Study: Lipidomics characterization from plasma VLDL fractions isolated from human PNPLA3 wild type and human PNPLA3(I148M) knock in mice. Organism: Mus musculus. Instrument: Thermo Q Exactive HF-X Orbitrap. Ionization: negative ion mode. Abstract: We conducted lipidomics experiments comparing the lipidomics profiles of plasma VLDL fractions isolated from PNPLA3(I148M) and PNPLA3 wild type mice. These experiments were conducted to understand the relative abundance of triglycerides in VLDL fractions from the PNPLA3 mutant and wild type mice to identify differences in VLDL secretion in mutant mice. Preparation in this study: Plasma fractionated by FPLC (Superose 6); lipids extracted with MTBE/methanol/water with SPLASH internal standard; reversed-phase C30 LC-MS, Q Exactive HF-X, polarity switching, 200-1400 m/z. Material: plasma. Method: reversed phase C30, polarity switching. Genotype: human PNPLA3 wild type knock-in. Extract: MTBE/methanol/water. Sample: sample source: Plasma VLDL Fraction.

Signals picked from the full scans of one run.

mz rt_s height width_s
856.608 900 6.0e4 7
507.207 901 7.8e4 19
509.494 901 7.1e4 11
231.110 901 6.4e4 6
342.053 901 5.8e4 11
355.088 901 5.5e4 4
688.785 902 5.6e4 8
756.945 902 1.0e5 21
317.097 902 8.1e4 28
292.090 902 6.2e4 9
249.964 903 1.7e5 11
353.955 904 1.1e5 94
243.060 904 7.0e4 12
346.997 905 8.7e4 17
216.118 905 6.7e4 43
1095.854 905 5.5e4 9
640.810 906 7.2e4 12
719.587 906 6.3e4 13
540.924 906 6.1e4 6
203.060 906 5.1e4 7
300.082 907 8.7e4 56
582.908 907 8.3e4 11
290.120 908 7.8e4 22
235.919 908 6.7e4 14
239.903 908 6.5e4 5
225.897 908 5.6e4 13
920.953 908 5.5e4 13
439.889 909 6.3e4 8
735.583 910 8.1e4 24
249.214 910 7.2e4 11
472.936 910 6.3e4 7
313.047 910 5.1e4 12
582.882 910 8.7e4 41
249.040 911 2.1e5 6
249.964 911 1.3e5 6
208.073 911 8.1e4 25
425.401 912 9.6e4 25
358.087 912 7.0e4 23
209.154 912 6.0e4 21
231.110 913 7.8e4 6
227.028 913 7.2e4 25
329.159 915 7.0e4 10
355.087 915 5.4e4 5
249.964 916 1.4e5 6
362.942 917 1.0e5 128
403.093 917 9.5e4 32
550.881 917 9.2e4 13
250.160 917 8.7e4 22
658.820 917 7.1e4 10
278.111 918 8.0e4 21
540.858 918 7.8e4 26
230.041 918 7.4e4 27
287.070 918 6.2e4 6
315.082 918 5.9e4 7
640.811 919 8.2e4 5
484.955 919 1.2e5 37
582.909 919 8.6e4 62
414.125 919 7.9e4 11
500.907 919 7.3e4 16
247.795 920 6.1e4 12
301.115 920 5.9e4 9
247.983 920 5.4e4 6
236.930 923 1.3e5 33
390.871 923 1.0e5 7
248.830 923 1.0e5 13
294.180 923 5.5e4 9
229.108 923 5.1e4 6
249.964 924 1.2e5 8
239.903 924 7.2e4 17
472.936 924 6.5e4 7
285.909 925 9.4e4 10
314.910 925 8.1e4 6
262.990 925 7.5e4 14
232.932 926 1.2e5 6
371.902 926 9.3e4 10
235.919 926 8.0e4 11
590.898 926 6.6e4 20
355.087 927 7.7e4 46
249.964 928 1.3e5 4
482.958 928 9.0e4 18
249.115 928 7.7e4 8
248.937 929 1.4e5 17
288.937 929 9.0e4 4
770.962 929 8.9e4 7
399.960 929 8.3e4 23
357.153 929 8.3e4 22
231.110 929 7.2e4 24
467.948 929 6.0e4 14
245.989 930 6.5e4 12
209.154 930 6.1e4 11
642.807 930 5.5e4 11
509.495 932 8.9e4 14
550.945 932 7.5e4 8
350.868 933 7.1e4 8
236.106 933 6.4e4 5
840.946 934 8.1e4 8
218.078 934 7.8e4 11
455.152 934 6.8e4 9
304.914 935 1.1e5 183
357.116 937 9.5e4 11
